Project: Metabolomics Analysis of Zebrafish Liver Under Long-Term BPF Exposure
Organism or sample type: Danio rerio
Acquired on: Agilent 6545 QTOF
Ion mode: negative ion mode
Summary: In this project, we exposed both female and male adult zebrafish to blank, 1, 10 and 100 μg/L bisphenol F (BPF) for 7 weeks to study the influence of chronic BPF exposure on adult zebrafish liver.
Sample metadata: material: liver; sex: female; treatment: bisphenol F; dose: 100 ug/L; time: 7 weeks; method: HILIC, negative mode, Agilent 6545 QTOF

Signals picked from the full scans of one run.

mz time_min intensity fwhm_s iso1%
128.0 6.73 1.8e3 9 -
146.0 6.75 7.2e4 9 4
293.1 6.75 1.3e3 9 -
809.2 6.76 7.6e2 7 -
969.2 6.76 4.8e2 6 -
662.1 6.78 7.2e3 8 22
540.1 6.78 2.0e3 8 23
225.1 6.81 1.5e3 9 -
488.2 6.81 1.3e3 9 -
83.0 6.81 4.1e2 10 -
131.1 6.83 1.6e3 5 -
766.1 6.83 4.9e2 8 -
174.1 6.85 3.0e3 6 14
214.1 6.85 2.7e3 7 -
321.1 6.85 5.7e2 6 -
382.6 6.85 4.6e2 8 -
281.0 6.85 4.2e2 4 -
474.1 6.88 7.5e2 4 -
145.0 6.88 5.5e2 6 -
174.0 6.90 3.8e3 7 11
307.1 6.90 5.9e2 4 -
194.9 6.90 5.5e2 5 -
132.0 6.95 3.4e4 10 4
103.0 6.95 7.5e2 12 -
88.0 6.96 1.9e3 10 -
182.1 6.98 2.5e3 9 -
79.0 6.98 1.6e3 13 -
96.0 6.98 1.2e3 8 -
123.0 6.98 1.0e3 8 -
167.0 6.98 5.5e2 9 -
168.0 6.98 4.3e2 6 -
244.1 7.00 9.5e3 8 7
97.0 7.00 8.6e3 9 -
228.1 7.00 9.9e2 9 -
168.0 7.01 1.5e3 12 -
117.0 7.01 7.1e2 7 -
154.1 7.05 1.9e3 12 -
166.0 7.06 1.1e3 8 -
117.0 7.08 2.2e3 7 -
179.1 7.08 8.1e2 13 -
171.0 7.10 1.0e4 7 -
343.0 7.11 1.0e3 5 -
209.0 7.11 7.7e2 7 -
327.0 7.13 6.1e2 5 -
83.0 7.13 5.1e2 21 -
81.0 7.13 4.2e2 5 -
194.9 7.14 7.3e2 17 -
229.0 7.14 4.3e2 5 -
495.0 7.14 4.1e2 4 -
323.0 7.16 3.1e3 7 -
134.0 7.16 7.6e2 9 -
193.0 7.16 5.6e2 12 -
147.0 7.18 3.1e3 9 -
558.1 7.21 2.6e3 9 20
173.0 7.21 6.5e2 11 -
145.0 7.23 1.0e4 7 5
101.0 7.23 2.1e3 7 -
169.0 7.23 4.7e2 7 -
166.1 7.23 4.1e2 75 -
487.1 7.26 6.9e2 8 -
240.0 7.29 5.1e2 5 -
606.1 7.33 2.5e4 8 14
210.0 7.34 3.3e3 7 -
347.0 7.36 1.1e4 8 9
426.0 7.41 8.1e3 9 11
161.0 7.41 9.4e2 20 -
503.2 7.43 2.4e3 20 21
613.1 7.43 5.6e2 7 -
229.0 7.43 4.3e2 14 -
341.1 7.44 1.5e3 20 -
399.0 7.44 7.3e2 7 -
445.0 7.44 5.1e2 5 -
524.0 7.48 4.6e2 6 -
601.1 7.49 4.9e2 7 -
327.0 7.49 4.6e2 5 -
79.0 7.51 2.9e3 15 -
140.0 7.51 7.9e2 9 -
254.9 7.51 4.7e2 16 -
97.0 7.53 1.1e4 15 -
194.9 7.53 2.4e3 10 -
292.9 7.53 1.8e3 9 -
196.9 7.53 9.9e2 13 -
231.0 7.54 1.0e3 10 -
115.0 7.58 3.0e3 14 -
133.0 7.59 5.3e4 13 3
89.0 7.59 5.1e2 18 -
207.0 7.61 3.6e3 10 -
153.0 7.61 2.4e3 10 -
196.0 7.61 1.1e3 8 -
357.0 7.64 1.2e3 10 -
259.0 7.68 2.4e3 14 -
115.1 7.68 4.1e2 14 -
84.0 7.69 4.6e3 517 -
175.0 7.71 4.3e2 17 -
163.0 7.76 7.1e2 14 -
91.0 7.77 1.7e3 4 -
221.1 7.77 1.4e3 7 -
289.0 7.77 1.2e3 9 -
565.1 7.84 2.6e4 7 11
665.2 7.89 1.9e3 17 27
91.0 7.89 1.7e3 6 -
362.1 7.92 8.6e2 9 -
169.0 7.94 3.4e4 9 3
151.0 7.94 6.9e2 8 -
81.0 7.94 4.1e2 11 -
403.0 7.96 9.4e2 11 -
185.0 8.01 1.0e3 7 -
149.0 8.01 5.6e2 12 -
506.0 8.02 9.5e3 14 10
528.0 8.02 5.4e2 16 -
259.0 8.06 5.6e3 8 -
119.0 8.06 1.4e3 7 -
519.1 8.06 8.4e2 5 -
357.0 8.09 4.7e3 7 -
139.0 8.14 1.3e3 10 -
173.0 8.19 1.3e3 9 -
351.1 8.19 8.0e2 7 -
129.0 8.21 4.5e2 6 -
283.0 8.22 7.2e2 19 -
80.0 8.24 7.8e2 14 -
97.0 8.26 3.4e4 14 -
194.9 8.26 2.1e4 9 2
99.0 8.27 1.1e3 16 -
174.9 8.29 1.4e3 17 -
264.9 8.31 3.0e3 7 -
371.5 8.31 1.4e3 8 -
79.0 8.31 1.3e3 10 -
176.9 8.31 4.2e2 4 -
744.1 8.32 1.1e3 9 -
167.0 8.34 2.5e3 9 -
252.9 8.34 6.7e2 17 -
588.1 8.34 5.3e2 8 -
270.9 8.36 1.1e3 9 -
245.0 8.37 5.7e2 7 -
89.0 8.41 2.5e3 22 -
83.0 8.41 5.3e2 44 -
91.0 8.44 1.6e3 5 -
194.9 8.45 1.2e3 28 -
96.0 8.45 4.0e2 43 -
116.9 8.47 9.1e2 38 -
189.0 8.50 2.9e3 9 -
91.0 8.54 1.7e3 24 -
483.0 8.55 6.9e2 15 -
442.0 8.55 5.6e2 8 -
611.1 8.57 3.3e3 8 26
305.1 8.59 8.8e2 8 -
255.2 8.59 6.5e2 459 -
191.0 8.60 5.7e2 20 -
173.0 8.69 1.3e3 13 -
145.0 8.92 1.1e3 15 -
91.0 8.94 1.5e3 10 -
167.0 8.95 4.3e2 10 -
101.0 8.97 5.3e3 12 -
579.0 9.00 1.7e3 8 -
182.9 9.04 1.9e3 5 -
161.0 9.08 1.3e4 10 3
73.0 9.08 1.2e4 11 -
198.9 9.08 5.6e3 8 -
236.9 9.08 2.3e3 7 -
75.0 9.08 9.4e2 10 -
298.9 9.08 8.9e2 7 -
336.8 9.08 7.4e2 6 -
156.9 9.08 5.7e2 9 -
260.9 9.08 5.0e2 10 -
117.0 9.10 4.1e4 10 1
154.9 9.10 3.7e3 8 -
200.9 9.10 8.3e2 8 -
238.9 9.10 5.8e2 7 -
320.8 9.10 5.0e2 9 -
220.9 9.13 2.2e3 10 -
276.9 9.13 4.5e2 7 -
91.0 9.15 1.5e3 11 -
282.9 9.15 5.4e2 8 -
182.9 9.17 4.2e3 11 -
166.9 9.17 4.0e2 10 -
138.9 9.18 4.8e3 12 -
204.9 9.18 1.9e3 8 -
145.0 9.20 2.7e3 14 -
85.0 9.20 5.0e2 13 -
101.0 9.22 1.6e4 13 -
123.0 9.22 3.3e3 10 -
167.0 9.22 2.0e3 9 -
188.9 9.23 6.4e2 9 -
91.0 9.27 1.4e3 4 -
91.0 9.33 1.6e3 10 -
145.1 9.35 8.7e2 13 -
173.1 9.43 1.5e3 11 -
320.1 9.48 8.5e2 10 -
91.0 9.60 1.8e3 10 -
194.9 9.70 5.5e2 119 -
77.0 9.93 4.4e2 149 -
95.0 10.01 6.0e3 268 7
173.0 10.01 1.3e3 85 -
104.0 10.59 1.1e3 208 -
133.0 11.07 4.0e2 162 -
105.9 11.49 6.1e2 264 -
191.0 12.28 1.4e3 220 -
97.0 13.91 7.8e2 165 -
175.0 13.93 5.7e3 279 -
156.9 13.96 8.5e2 248 -
